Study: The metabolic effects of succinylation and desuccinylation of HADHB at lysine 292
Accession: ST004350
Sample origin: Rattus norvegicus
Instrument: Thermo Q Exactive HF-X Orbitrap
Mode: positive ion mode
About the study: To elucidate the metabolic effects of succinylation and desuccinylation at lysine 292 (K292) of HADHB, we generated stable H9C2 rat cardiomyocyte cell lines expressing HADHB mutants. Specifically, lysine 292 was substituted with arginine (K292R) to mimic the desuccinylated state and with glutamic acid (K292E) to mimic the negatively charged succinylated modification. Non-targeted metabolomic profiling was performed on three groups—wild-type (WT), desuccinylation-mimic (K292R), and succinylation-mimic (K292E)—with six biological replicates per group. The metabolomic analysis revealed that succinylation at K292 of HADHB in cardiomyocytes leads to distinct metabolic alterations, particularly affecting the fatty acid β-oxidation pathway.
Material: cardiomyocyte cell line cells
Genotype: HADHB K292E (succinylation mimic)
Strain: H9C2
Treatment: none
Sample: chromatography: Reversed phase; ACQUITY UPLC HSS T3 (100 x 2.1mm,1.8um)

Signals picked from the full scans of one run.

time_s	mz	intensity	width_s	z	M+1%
165	574.292	3.2e6	5	-	-
165	342.007	2.9e6	7	-	-
165	574.496	2.6e6	6	-	-
165	478.912	2.2e6	7	-	-
165	387.980	2.0e6	5	-	-
165	388.232	1.8e6	5	-	-
165	544.300	1.7e6	5	-	-
165	437.243	1.5e6	5	-	-
165	568.672	1.5e6	8	-	-
166	479.081	3.0e6	5	-	-
166	486.294	2.1e6	6	-	-
166	275.143	2.1e6	8	-	-
166	710.941	2.1e6	8	-	-
166	369.189	2.1e6	7	3	84
166	478.747	2.0e6	8	-	-
166	332.686	2.0e6	5	-	-
166	112.076	1.1e6	17	-	-
166	586.788	1.1e6	3	-	-
167	827.919	9.3e6	12	2	104
167	365.156	6.8e6	6	1	18
167	307.143	4.8e6	5	3	46
167	620.943	2.9e6	20	-	-
167	318.671	2.4e6	6	2	40
167	499.269	2.3e6	9	-	-
167	380.892	1.7e6	4	-	-
167	623.443	1.7e6	9	-	-
167	513.630	1.6e6	5	-	-
167	492.250	1.3e6	6	-	-
167	78.864	1.2e6	11	-	-
167	366.538	1.1e6	3	-	-
167	419.221	9.5e5	4	-	-
168	512.963	3.6e6	5	3	119
168	391.214	2.5e6	5	-	-
168	290.486	2.2e6	7	-	-
168	619.689	2.2e6	5	-	-
168	254.115	1.9e6	5	-	-
168	615.815	1.8e6	10	-	-
168	78.896	1.5e6	11	-	-
168	337.436	1.5e6	5	-	-
168	355.901	1.4e6	5	-	-
168	415.484	1.3e6	5	-	-
168	155.357	1.0e6	10	-	-
168	828.595	6.5e6	9	-	-
168	619.068	3.6e6	10	2	61
168	694.932	3.4e6	7	-	-
168	695.074	2.7e6	19	-	-
168	612.185	2.5e6	8	-	-
168	699.502	1.8e6	5	-	-
168	614.317	1.4e6	6	-	-
168	380.203	1.0e6	5	-	-
168	220.118	9.6e5	10	-	-
169	710.647	9.6e6	8	-	-
169	552.842	4.5e6	10	-	-
169	552.175	4.3e6	14	-	-
169	619.319	4.2e6	9	-	-
169	250.945	2.3e6	26	-	-
169	389.239	2.1e6	4	-	-
169	453.202	2.0e6	4	-	-
169	615.947	1.8e6	5	-	-
169	689.356	1.6e6	7	-	-
169	695.362	1.5e6	5	-	-
169	640.440	1.4e6	4	-	-
169	612.312	1.4e6	8	-	-
169	614.064	1.3e6	6	-	-
169	707.929	1.3e6	6	-	-
169	247.075	1.2e6	6	-	-
169	531.596	1.1e6	5	-	-
169	470.333	9.7e5	5	-	-
169	96.922	8.9e5	7	-	-
170	827.753	6.2e6	8	2	153
170	495.767	5.6e6	5	2	52
170	619.193	4.8e6	11	-	-
170	552.955	2.3e6	7	-	-
170	140.074	2.1e6	7	-	-
170	424.705	1.8e6	5	-	-
170	618.812	1.7e6	5	-	-
170	180.066	1.6e6	11	-	-
170	78.880	1.6e6	11	-	-
170	617.566	1.5e6	9	-	-
170	78.912	1.5e6	9	-	-
170	616.070	1.4e6	5	-	-
170	231.170	1.3e6	4	-	-
170	427.258	1.3e6	13	-	-
170	614.186	1.2e6	9	-	-
170	703.362	1.2e6	7	-	-
170	282.181	1.1e6	4	-	-
170	155.326	1.0e6	11	-	-
170	155.364	9.6e5	5	-	-
171	245.186	6.9e6	5	-	-
171	406.163	5.8e6	15	1	28
171	417.489	3.9e6	5	-	-
171	190.089	2.5e6	5	-	-
171	703.642	1.5e6	11	-	-
171	550.285	1.5e6	5	-	-
171	495.925	1.4e6	4	-	-
171	179.128	1.3e6	4	-	-
171	292.149	1.2e6	4	-	-
171	643.015	8.7e5	4	-	-
171	80.050	1.0e7	9	1	8
171	336.858	4.1e6	5	3	61
171	417.739	4.0e6	4	-	-
171	110.522	3.2e6	239	-	-
171	615.692	2.7e6	8	-	-
171	556.321	2.2e6	5	3	82
171	336.226	2.1e6	6	-	-
171	360.860	2.0e6	5	-	-
171	418.746	2.0e6	5	-	-
171	439.737	1.9e6	4	-	-
171	138.066	1.8e6	5	-	-
171	417.249	1.7e6	5	-	-
171	204.995	1.5e6	195	-	-
171	314.208	1.5e6	4	-	-
171	265.845	1.3e6	26	-	-
171	201.110	1.3e6	7	-	-
171	344.206	1.2e6	5	-	-
172	383.889	8.5e6	5	3	61
172	312.164	7.2e6	7	2	37
172	297.159	4.5e6	7	2	33
172	393.723	4.1e6	5	-	-
172	393.472	3.8e6	8	2	57
172	418.494	2.4e6	5	-	-
172	360.526	1.8e6	5	-	-
172	707.504	1.8e6	8	-	-
172	765.069	1.6e6	3	3	76
172	223.154	1.5e6	7	-	-
172	439.988	1.5e6	4	-	-
172	183.101	1.5e6	16	-	-
172	357.706	1.2e6	3	-	-
172	479.271	1.1e6	5	-	-
172	377.464	1.0e6	8	-	-
172	497.268	9.5e5	5	-	-
172	223.095	9.4e5	7	-	-
173	425.735	8.4e6	5	2	27
173	387.479	4.2e6	8	-	-
173	566.972	3.3e6	5	3	119
173	387.729	3.2e6	11	-	-
173	354.145	2.1e6	6	-	-
173	496.598	1.7e6	5	-	-
173	415.267	1.6e6	5	-	-
173	319.182	1.4e6	4	-	-
173	524.626	1.1e6	5	-	-
173	472.276	1.1e6	8	-	-
173	125.060	1.0e6	24	-	-
174	425.481	9.8e6	5	2	54
174	470.295	6.5e6	7	1	22
174	777.742	4.0e6	5	3	120
174	407.744	1.8e6	5	-	-
174	310.114	9.1e5	35	-	-
174	80.050	8.7e6	17	-	-
174	431.825	7.3e6	5	-	-
174	717.705	3.8e6	5	3	125
174	245.136	3.1e6	8	-	-
174	506.520	2.9e6	7	-	-
174	386.236	2.3e6	5	-	-
174	506.271	2.2e6	5	-	-
174	550.951	2.0e6	6	3	84
174	316.505	1.4e6	8	-	-
174	313.429	1.2e6	13	-	-
174	138.091	1.2e6	7	-	-
174	714.076	1.2e6	6	-	-
175	587.308	1.3e6	10	-	-
175	393.862	1.1e6	4	-	-
175	611.183	1.1e6	38	-	-
175	685.198	8.8e5	5	-	-
176	754.158	5.0e6	7	2	57
176	753.904	4.1e6	6	2	105
176	624.183	1.2e6	3	-	-
176	608.813	1.1e6	6	-	-
176	126.033	9.0e5	8	-	-
176	624.469	8.7e5	3	-	-
177	262.111	6.3e6	6	-	-
177	121.028	1.1e6	37	-	-
177	560.991	8.0e6	5	3	66
177	427.233	2.2e6	6	2	71
177	393.528	2.0e6	5	-	-
177	398.222	2.0e6	8	-	-
177	705.791	1.7e6	11	-	-
177	435.248	1.4e6	5	-	-
177	429.241	1.1e6	5	-	-
177	105.034	1.1e6	6	-	-
177	921.821	9.2e5	5	-	-
177	271.077	9.1e5	6	-	-
177	295.816	8.9e5	4	-	-
178	406.748	6.0e6	5	2	43
178	421.746	3.3e6	5	-	-
178	435.497	2.7e6	5	2	38
178	410.885	2.1e6	4	3	63
178	389.875	1.7e6	5	-	-
178	298.920	1.5e6	5	-	-
178	931.147	1.5e6	5	3	202
178	549.178	1.5e6	14	-	-
178	421.990	1.3e6	3	-	-
178	580.327	1.2e6	4	-	-
179	409.184	6.9e6	5	1	20
179	265.511	4.4e6	34	-	-
179	549.731	3.2e6	5	-	-
179	144.174	2.7e6	8	-	-
179	508.025	2.2e6	3	-	-
180	606.370	6.3e6	5	2	78
180	617.822	5.7e6	10	2	66
180	618.448	2.3e6	7	-	-
180	306.912	2.3e6	5	-	-
180	388.733	2.2e6	8	-	-
180	435.749	2.2e6	8	-	-
180	347.698	2.1e6	7	2	43
180	408.882	2.0e6	5	3	60
180	508.275	1.6e6	4	-	-
180	565.291	1.6e6	5	-	-
180	757.662	1.6e6	5	2	65
180	549.959	1.5e6	7	-	-
180	292.132	1.1e6	4	-	-
180	357.877	9.9e5	4	-	-
180	319.172	9.4e5	3	-	-
180	348.226	8.7e5	4	-	-
180	617.946	7.3e6	9	-	-
180	549.510	5.6e6	10	-	-
180	618.201	5.4e6	12	-	-
180	453.260	3.3e6	4	2	40
180	549.288	3.2e6	12	-	-
180	617.699	2.8e6	11	-	-
180	647.016	2.7e6	4	3	99
180	705.943	2.4e6	5	-	-
180	430.265	2.4e6	5	-	-
180	706.365	2.3e6	7	-	-
180	479.267	2.2e6	5	-	-
180	307.163	2.0e6	5	-	-
180	706.517	1.6e6	9	-	-
180	757.905	1.5e6	7	-	-
180	558.275	1.5e6	5	3	106
180	502.523	1.4e6	4	-	-
180	388.984	1.4e6	7	-	-
180	370.197	1.4e6	6	-	-
180	461.252	1.2e6	4	-	-
180	372.705	1.2e6	4	-	-
180	823.599	9.1e5	6	-	-
181	549.399	6.0e6	10	-	-
181	706.224	2.8e6	9	-	-
181	706.083	2.7e6	8	-	-
181	493.263	2.5e6	5	2	48
181	422.733	2.5e6	5	-	-
181	292.212	2.2e6	6	-	-
181	727.357	2.2e6	4	-	-
181	402.218	2.0e6	6	-	-
181	594.804	1.9e6	4	2	75
181	449.645	1.8e6	6	-	-
181	705.800	1.1e6	5	-	-
181	618.573	9.6e5	10	-	-
181	213.110	9.4e5	14	-	-
182	618.074	7.1e6	11	-	-
182	366.893	3.1e6	7	3	72
182	549.842	1.8e6	7	-	-
182	638.330	1.8e6	8	-	-
182	255.121	1.1e6	7	-	-
182	432.250	1.0e6	5	-	-
183	419.228	4.1e6	11	1	30
183	171.099	2.5e6	11	-	-
183	356.443	2.4e6	6	-	-
183	627.309	1.0e6	5	-	-
183	188.128	9.8e5	5	-	-
183	597.320	8.8e5	4	-	-
183	473.923	5.2e6	7	3	89
183	549.620	2.8e6	13	-	-
183	376.551	1.8e6	5	3	53
183	438.441	1.8e6	6	-	-
183	572.292	1.7e6	5	-	-
183	638.793	1.6e6	4	2	81
183	149.117	1.3e6	8	-	-
183	422.820	1.1e6	5	-	-
183	423.018	1.1e6	5	-	-
183	450.248	9.2e5	3	-	-
184	542.287	6.5e6	5	2	40
184	542.036	6.2e6	5	2	64
184	413.754	2.7e6	4	-	-
184	493.704	2.7e6	4	2	46
184	354.701	2.3e6	5	2	33
184	438.642	2.2e6	8	-	-
184	721.373	1.6e6	5	2	55
184	682.855	1.5e6	5	-	-
184	472.917	1.2e6	5	-	-
184	456.439	1.1e6	4	-	-
184	349.363	1.0e6	5	-	-
185	434.229	1.0e7	6	-	-
185	434.429	6.6e6	5	-	-
185	620.825	2.8e6	5	-	-
185	421.751	2.7e6	5	2	64
185	828.096	2.7e6	4	-	-
185	434.632	2.3e6	5	-	-
185	722.374	2.2e6	6	3	81
185	614.293	2.0e6	6	2	61
185	456.038	1.5e6	7	-	-
185	274.092	1.2e6	11	-	-
185	416.256	1.0e6	4	-	-
185	352.439	9.2e5	4	-	-
185	429.489	9.1e5	3	-	-
186	219.113	7.2e6	6	1	15
186	202.086	5.4e6	5	1	14
186	456.237	2.4e6	5	-	-
186	285.667	2.1e6	5	-	-
186	307.144	1.8e6	5	3	59
186	828.263	1.8e6	11	-	-
186	466.935	1.6e6	4	3	71
186	160.076	1.3e6	4	-	-
186	508.004	1.1e6	37	-	-
186	397.261	9.8e5	14	-	-
186	154.122	9.5e5	5	-	-
186	341.532	8.8e5	6	-	-
186	637.830	1.8e6	5	-	-
186	429.236	1.3e6	4	-	-
186	470.000	1.3e6	5	-	-
186	438.841	1.2e6	7	-	-
187	402.991	2.3e6	5	-	-
187	424.498	2.3e6	8	2	74
187	481.767	1.8e6	5	2	62
187	470.251	1.4e6	4	-	-
187	614.355	1.4e6	5	-	-
187	428.987	1.3e6	6	-	-
187	484.349	1.2e6	4	-	-
187	565.663	1.0e6	5	-	-
187	193.143	9.0e5	8	-	-
188	215.126	3.1e6	11	-	-
188	424.748	2.2e6	8	-	-
188	654.456	1.9e6	6	-	-
188	239.125	1.8e6	7	-	-
188	267.180	1.1e6	7	-	-
189	438.718	1.1e7	5	2	46
189	437.237	1.1e7	6	1	22
189	453.208	5.1e6	6	1	18
189	561.960	2.9e6	5	3	93
189	366.439	2.8e6	7	2	51
189	366.689	2.3e6	6	-	-
189	431.499	2.2e6	4	-	-
189	293.552	1.7e6	7	-	-
189	632.315	1.5e6	8	-	-
189	370.678	1.1e6	4	-	-
189	208.155	1.1e6	7	-	-
189	229.105	1.0e6	4	-	-
189	265.176	8.3e6	42	-	-
189	502.263	7.4e6	5	2	55
189	502.512	7.0e6	5	2	32
189	402.740	1.9e6	5	2	60
189	572.315	1.5e6	6	-	-
189	828.085	1.4e6	13	-	-
189	289.162	1.4e6	5	-	-
189	392.236	1.0e6	5	-	-
190	508.958	3.6e6	5	3	74
190	409.255	3.5e6	5	-	-
190	389.237	1.7e6	8	-	-
190	568.277	1.6e6	5	-	-
190	431.748	1.6e6	5	-	-
190	486.858	1.6e6	4	-	-
190	486.658	1.4e6	6	-	-
190	486.459	1.4e6	4	-	-
190	293.352	1.3e6	9	-	-
190	669.345	1.2e6	3	3	84
190	733.364	1.1e6	4	-	-
190	613.379	1.1e6	4	-	-
190	569.289	1.0e6	5	-	-
190	689.359	9.8e5	5	-	-
191	379.863	5.7e6	6	3	60
191	602.835	4.4e6	5	2	67
191	390.563	2.2e6	5	3	73
191	425.184	1.6e6	5	-	-
191	524.794	1.5e6	7	2	66
191	608.322	1.5e6	6	-	-
191	608.073	1.4e6	8	2	53
191	289.830	1.3e6	5	-	-
191	620.933	1.3e6	52	-	-
191	552.622	1.3e6	5	-	-
191	431.998	1.0e6	4	-	-
191	557.330	9.6e5	4	-	-
192	80.050	9.8e6	8	-	-
192	180.102	1.7e6	6	-	-
192	525.046	1.6e6	5	-	-
192	819.920	1.4e6	4	2	78
192	463.763	1.3e6	14	-	-
192	351.202	1.2e6	7	-	-
192	369.943	1.2e6	11	2	52
192	526.260	1.1e6	5	3	116
192	622.072	1.1e6	3	-	-
192	506.784	2.1e6	8	2	66
192	435.000	1.6e6	5	-	-
192	398.709	1.3e6	5	-	-
192	463.928	1.1e6	3	-	-
192	560.977	1.1e6	4	3	116
192	431.711	9.9e5	3	-	-
192	500.272	9.2e5	8	-	-
193	356.522	2.2e6	5	3	44
193	435.252	1.8e6	5	-	-
193	441.563	1.2e6	4	-	-
193	473.642	1.1e6	5	-	-
193	325.679	9.8e5	6	-	-
193	388.731	9.8e5	6	-	-
194	450.594	4.6e6	6	3	88
194	338.946	4.3e6	5	-	-
194	579.307	4.3e6	7	2	65
194	891.637	2.3e6	5	-	-
194	344.009	2.0e6	11	-	-
194	344.410	1.8e6	11	-	-
194	866.405	1.5e6	5	-	-
194	891.924	1.4e6	5	-	-
